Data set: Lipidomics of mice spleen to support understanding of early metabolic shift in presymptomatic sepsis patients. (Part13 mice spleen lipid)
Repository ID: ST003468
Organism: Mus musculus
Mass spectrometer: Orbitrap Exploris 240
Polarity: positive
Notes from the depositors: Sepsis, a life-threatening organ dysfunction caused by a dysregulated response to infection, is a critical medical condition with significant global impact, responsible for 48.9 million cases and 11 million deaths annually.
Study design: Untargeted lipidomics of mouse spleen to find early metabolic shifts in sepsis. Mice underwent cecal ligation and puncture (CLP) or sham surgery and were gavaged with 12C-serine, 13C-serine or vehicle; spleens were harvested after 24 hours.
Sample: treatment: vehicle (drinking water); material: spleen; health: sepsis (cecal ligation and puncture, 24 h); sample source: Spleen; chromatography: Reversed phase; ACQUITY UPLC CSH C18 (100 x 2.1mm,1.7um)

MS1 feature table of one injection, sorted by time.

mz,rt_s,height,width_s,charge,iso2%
690.618,982,2.1e5,3,-,-
426.343,982,1.9e5,22,-,-
839.789,982,1.8e5,7,-,-
202.078,983,1.7e6,7,1,-
796.739,983,1.1e6,6,1,18
973.297,983,4.5e5,3,2,-
852.800,984,5.8e5,7,1,41
801.693,984,4.6e5,7,1,-
827.710,984,3.1e5,7,-,-
1498.411,984,2.2e5,3,1,-
817.669,984,2.0e5,7,-,-
822.755,984,6.5e5,6,1,-
878.816,984,3.7e5,7,1,-
853.727,985,1.2e6,7,1,18
869.700,985,5.4e5,5,1,26
890.817,985,5.0e5,5,1,-
895.715,986,1.4e6,4,1,32
904.832,986,1.3e6,5,1,17
921.731,986,1.3e6,4,1,26
916.833,986,1.1e6,4,1,21
928.832,986,5.6e5,5,1,-
941.826,986,1.8e5,3,-,-
956.864,986,2.1e6,4,1,24
905.757,986,2.1e6,4,1,19
942.849,986,8.9e5,4,1,27
892.827,986,5.7e5,5,1,26
927.820,987,3.1e5,9,-,-
1174.831,988,1.2e6,4,2,-
1174.331,988,5.1e5,3,-,-
1010.307,990,2.0e5,3,2,-
1128.989,992,5.7e5,3,1,36
831.686,992,1.8e5,7,1,-
810.755,992,5.9e5,8,1,21
815.710,992,3.7e5,7,1,-
866.817,993,4.1e5,9,1,20
836.770,993,2.1e5,7,-,-
1211.340,994,3.5e5,3,-,-
862.785,994,1.8e5,7,1,-
1211.840,994,8.6e5,3,2,-
952.832,996,2.2e5,8,1,87
931.774,998,2.4e5,4,1,-
1248.849,1000,5.9e5,3,2,-
1248.349,1000,2.4e5,3,-,-
824.770,1001,1.7e6,5,1,18
850.786,1001,1.6e6,5,1,-
881.757,1001,1.2e6,5,1,19
855.741,1001,8.6e5,5,1,19
829.725,1001,8.2e5,5,1,15
918.849,1001,5.7e5,5,1,-
871.716,1001,4.1e5,4,1,23
866.818,1001,3.8e5,5,1,17
892.833,1001,3.6e5,5,1,-
932.864,1002,1.6e6,5,1,22
880.833,1002,1.2e6,5,1,19
906.848,1002,1.1e6,5,1,23
897.730,1002,6.2e5,5,1,25
923.746,1002,5.8e5,5,1,31
944.865,1002,4.5e5,5,1,30
845.700,1002,3.9e5,5,1,26
958.879,1002,1.2e6,5,1,23
907.772,1002,1.0e6,5,1,21
928.832,1002,3.7e5,5,1,-
930.846,1002,3.3e5,5,1,-
984.895,1002,2.1e5,4,1,41
1084.827,1003,2.1e5,3,2,-
1285.860,1006,5.1e5,3,2,-
843.742,1009,2.0e5,7,1,-
838.785,1010,4.9e5,8,1,15
894.849,1010,3.8e5,6,1,23
960.890,1011,6.1e5,4,1,24
1354.251,1012,6.6e5,5,1,54
696.608,1012,3.2e5,5,1,-
548.504,1012,2.7e5,8,-,-
774.691,1012,2.6e5,13,-,-
864.800,1012,1.9e5,6,1,-
1332.317,1012,9.3e5,3,-,-
680.634,1012,7.6e5,4,1,16
1026.995,1012,5.4e5,3,1,37
1316.294,1012,4.5e5,3,1,46
700.598,1012,3.6e5,10,1,-
1337.259,1012,3.4e5,4,-,-
703.709,1012,1.8e5,3,-,-
1326.278,1013,7.4e5,3,1,48
1331.232,1013,3.7e5,5,1,-
1359.879,1016,2.2e5,3,2,-
883.773,1017,2.7e5,4,1,-
852.802,1018,9.2e5,5,1,19
908.864,1018,5.7e5,5,1,23
878.817,1018,4.9e5,5,1,-
904.833,1018,4.2e5,5,1,-
934.879,1018,3.1e5,5,1,29
909.789,1018,2.2e5,5,1,22
873.732,1018,2.1e5,4,1,-
857.757,1018,4.3e5,5,1,21
1279.182,1026,1.8e5,7,1,53
1028.953,1031,2.8e5,5,1,33
880.833,1033,6.3e5,5,1,20
936.895,1033,4.0e5,5,1,23
885.789,1033,3.1e5,5,1,15
1279.182,1045,2.3e5,7,1,44
913.820,1047,1.9e5,5,1,-
908.864,1047,3.9e5,5,1,18
964.927,1047,2.8e5,5,1,22
1097.015,1049,2.0e5,4,1,33
1195.124,1067,5.6e5,4,1,39
473.377,1081,2.4e5,163,1,-
1263.187,1081,1.0e6,4,1,46
459.362,1081,1.9e5,166,-,-
1284.117,1082,2.2e5,5,1,54
1331.250,1094,3.4e5,4,1,55
371.240,1133,4.2e5,247,-,-
228.105,1214,7.9e5,178,-,-
721.579,1240,4.0e5,298,-,-
243.942,1247,2.3e5,194,-,-
216.923,1258,3.5e5,192,-,-
360.363,1260,1.4e6,225,1,4
217.105,1260,3.0e5,97,-,-
295.957,1260,5.0e5,13,1,-
272.944,1261,4.6e5,8,1,16
488.301,1261,3.8e5,4,1,-
408.919,1261,2.5e5,7,1,-
226.951,1262,1.4e6,8,1,-
430.914,1262,6.2e5,7,-,-
362.926,1262,4.6e5,7,-,-
498.901,1262,3.8e5,5,-,-
395.411,1262,3.4e5,3,1,-
566.889,1262,3.4e5,6,-,-
242.925,1262,2.7e5,7,-,-
279.179,1262,2.4e5,5,-,-
702.864,1262,2.1e5,6,-,-
634.876,1262,2.7e5,5,-,-
492.884,1262,2.1e5,7,-,-
446.888,1262,1.9e5,5,-,-
628.858,1262,1.9e5,5,-,-
288.922,1263,7.4e5,13,1,-
424.897,1263,3.2e5,7,-,-
304.895,1263,2.1e5,12,-,-
560.871,1263,1.9e5,6,-,-
736.543,1268,3.5e5,3,1,-
488.301,1268,2.6e5,3,-,-
415.212,1268,1.8e5,3,1,-
